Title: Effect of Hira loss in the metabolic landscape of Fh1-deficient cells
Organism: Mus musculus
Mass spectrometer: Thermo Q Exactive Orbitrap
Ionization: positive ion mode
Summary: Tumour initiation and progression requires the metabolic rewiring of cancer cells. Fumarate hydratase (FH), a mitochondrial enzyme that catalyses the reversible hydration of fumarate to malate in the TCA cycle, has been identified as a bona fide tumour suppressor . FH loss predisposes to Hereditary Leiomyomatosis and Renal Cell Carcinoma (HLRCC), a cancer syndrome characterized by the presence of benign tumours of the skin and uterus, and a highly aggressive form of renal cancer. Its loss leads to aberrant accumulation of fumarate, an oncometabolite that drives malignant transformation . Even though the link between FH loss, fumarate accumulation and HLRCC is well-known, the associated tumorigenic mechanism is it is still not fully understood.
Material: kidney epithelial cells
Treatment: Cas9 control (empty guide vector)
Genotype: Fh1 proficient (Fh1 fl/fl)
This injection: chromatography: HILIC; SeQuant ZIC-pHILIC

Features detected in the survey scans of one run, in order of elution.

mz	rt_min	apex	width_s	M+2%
606.219	7.77	5.2e5	7	-
98.983	7.77	4.4e5	6	-
262.143	7.77	3.8e5	17	-
520.129	7.77	3.6e5	15	-
402.159	7.77	3.5e5	8	-
240.142	7.77	2.6e5	12	-
184.073	7.77	2.5e5	10	-
101.060	7.77	2.3e5	24	-
400.243	7.79	2.6e6	74	-
228.123	7.79	5.9e5	66	-
364.117	7.79	3.4e5	7	-
336.180	7.79	3.3e5	37	-
170.081	7.79	2.7e5	30	-
183.101	7.79	2.3e5	26	-
416.155	7.80	5.7e5	15	-
239.148	7.80	2.3e5	12	-
383.217	7.82	2.0e6	75	-
88.076	7.82	1.5e6	13	-
414.259	7.82	4.7e5	14	-
288.143	7.82	4.7e5	58	-
232.117	7.82	3.7e5	49	-
147.022	7.82	3.7e5	10	-
218.102	7.82	3.6e5	10	-
243.137	7.82	3.5e5	5	-
150.058	7.82	3.4e5	32	-
167.081	7.82	2.3e5	8	-
86.060	7.84	7.3e5	9	-
98.983	7.84	4.5e5	5	-
370.233	7.84	3.4e5	29	-
401.194	7.84	3.2e5	30	-
410.180	7.84	2.3e5	14	-
274.187	7.86	6.5e5	19	-
82.053	7.86	5.9e5	65	-
212.075	7.86	3.2e5	20	-
271.165	7.86	2.4e5	21	-
205.143	7.88	3.8e5	55	-
99.055	7.88	3.0e5	42	-
388.196	7.88	2.3e5	13	-
148.097	7.90	1.9e6	14	-
123.055	7.90	1.3e6	51	-
279.159	7.90	6.5e5	45	-
130.086	7.90	6.3e5	20	-
149.023	7.90	6.0e5	53	-
149.027	7.90	3.9e5	8	-
140.011	7.90	3.8e5	33	-
197.089	7.90	3.3e5	15	-
177.054	7.90	2.9e5	29	-
188.092	7.90	2.8e5	34	-
157.097	7.92	6.9e5	57	-
377.140	7.92	5.5e5	14	-
286.201	7.92	3.7e5	43	-
276.066	7.92	3.4e5	9	-
252.997	7.94	6.9e5	56	-
386.195	7.94	6.2e5	15	-
409.176	7.94	5.7e5	17	-
428.274	7.94	4.1e5	28	-
230.113	7.94	3.2e5	21	-
372.065	7.94	2.7e5	29	-
199.169	7.96	1.7e6	89	-
231.124	7.96	5.3e5	51	-
144.085	7.96	4.2e5	43	-
132.065	7.98	1.0e6	19	-
142.086	7.98	5.2e5	51	-
111.117	7.98	4.7e5	60	-
88.112	7.98	4.6e5	22	-
151.096	7.98	4.0e5	45	-
129.102	7.98	3.1e5	22	-
136.062	7.98	3.0e5	33	-
92.071	7.98	2.7e5	22	-
79.021	8.00	2.6e6	23	-
88.076	8.00	2.1e6	10	-
330.008	8.00	1.3e6	75	-
113.071	8.00	6.6e5	65	-
130.123	8.00	5.1e5	111	-
97.040	8.00	4.0e5	45	-
100.112	8.00	3.8e5	43	-
161.092	8.00	3.4e5	35	-
114.055	8.00	2.3e5	23	-
241.154	8.02	1.2e6	54	-
102.128	8.02	8.5e5	46	-
141.113	8.02	5.5e5	48	-
117.066	8.02	4.8e5	33	-
195.122	8.02	4.3e5	61	-
199.180	8.02	2.6e5	21	-
163.071	8.02	2.5e5	5	-
276.196	8.04	5.7e5	43	-
169.097	8.04	2.9e5	41	-
366.210	8.04	2.2e5	6	-
328.011	8.06	1.1e6	80	-
200.173	8.06	2.3e5	26	-
327.157	8.08	1.2e6	5	-
323.174	8.08	9.7e5	52	-
186.221	8.08	5.8e5	56	-
98.983	8.08	5.1e5	6	-
353.206	8.08	4.6e5	30	-
298.096	8.08	3.7e5	35	-
212.069	8.08	3.5e5	10	-
221.138	8.08	3.0e5	41	-
146.117	8.08	2.7e5	6	-
275.258	8.08	2.4e5	58	-
374.062	8.09	2.6e5	38	-
440.205	8.11	9.8e5	41	-
486.280	8.11	5.1e5	41	-
457.268	8.11	3.0e5	27	-
249.123	8.11	3.0e5	33	-
210.079	8.11	2.4e5	7	-
114.091	8.13	1.5e6	86	-
204.087	8.13	7.9e5	13	-
332.005	8.13	4.5e5	41	-
246.181	8.13	4.3e5	24	-
301.142	8.13	3.0e5	16	-
261.159	8.13	3.0e5	28	-
173.092	8.13	2.3e5	27	-
144.982	8.15	2.0e6	67	-
146.980	8.15	9.8e5	64	-
198.124	8.15	4.6e5	48	-
405.172	8.15	3.6e5	24	-
212.072	8.15	3.5e5	6	-
299.161	8.15	3.1e5	30	-
243.137	8.15	2.9e5	12	-
113.090	8.17	5.9e5	54	-
217.107	8.17	3.7e5	50	-
156.138	8.17	3.2e5	48	-
180.102	8.17	3.0e5	30	-
90.055	8.19	2.5e6	14	-
88.076	8.19	1.7e6	9	-
344.034	8.19	5.4e5	49	-
346.031	8.19	4.1e5	58	-
213.112	8.19	2.6e5	36	-
79.021	8.21	2.6e6	14	-
187.107	8.21	1.4e6	75	-
446.168	8.21	1.2e6	30	-
212.060	8.21	4.4e5	32	-
226.107	8.21	4.3e5	53	-
246.133	8.21	3.2e5	19	-
130.050	8.21	2.3e5	10	-
285.181	8.23	3.5e5	5	-
658.248	8.23	2.7e5	8	-
243.149	8.23	2.5e5	9	-
458.216	8.25	1.5e6	12	-
111.055	8.25	5.3e5	64	-
332.185	8.25	4.3e5	37	-
212.132	8.25	2.5e5	16	-
656.251	8.27	1.8e6	54	-
105.074	8.27	7.8e5	50	-
316.162	8.27	5.7e5	37	-
204.098	8.27	5.6e5	15	-
112.076	8.27	3.5e5	16	-
331.201	8.27	3.1e5	8	-
265.166	8.27	3.0e5	21	-
135.101	8.27	2.5e5	6	-
86.060	8.29	1.2e6	46	-
136.087	8.29	4.5e5	42	-
480.126	8.29	3.8e5	9	-
281.149	8.29	2.3e5	10	-
391.284	8.31	4.1e5	8	-
269.039	8.31	3.1e5	7	-
102.091	8.31	3.0e5	20	-
86.096	8.31	3.0e5	10	-
212.069	8.31	2.7e5	9	-
241.129	8.31	2.5e5	10	-
145.097	8.31	2.4e5	16	-
424.185	8.33	1.4e6	66	-
405.198	8.33	1.2e6	31	-
212.115	8.33	5.2e5	19	-
445.665	8.33	3.4e5	10	-
126.102	8.33	3.4e5	18	-
154.086	8.33	2.5e5	15	-
786.598	8.33	2.4e5	15	-
305.251	8.35	4.8e5	59	-
122.081	8.35	4.1e5	43	-
234.108	8.35	4.0e5	10	-
244.118	8.35	3.9e5	53	-
225.123	8.35	3.3e5	29	-
263.073	8.35	3.1e5	9	-
127.086	8.35	3.0e5	15	-
289.139	8.35	2.8e5	12	-
406.131	8.35	2.3e5	14	-
210.079	8.35	2.3e5	9	-
190.107	8.37	1.8e6	73	-
162.112	8.37	8.0e5	7	-
290.134	8.37	7.3e5	24	-
425.177	8.37	6.9e5	51	-
461.138	8.37	6.7e5	44	-
401.247	8.37	6.4e5	69	-
168.069	8.37	6.4e5	22	-
212.072	8.37	5.8e5	13	-
332.999	8.37	4.7e5	60	-
150.058	8.37	4.2e5	6	-
302.070	8.37	4.1e5	16	-
198.112	8.37	3.7e5	7	-
786.162	8.37	3.6e5	13	-
120.081	8.37	3.5e5	8	-
312.158	8.37	3.1e5	12	-
165.055	8.37	2.4e5	5	-
551.209	8.37	2.3e5	7	-
129.138	8.37	2.2e5	6	-
134.081	8.38	5.4e5	16	-
317.173	8.38	5.1e5	13	-
125.107	8.38	4.1e5	56	-
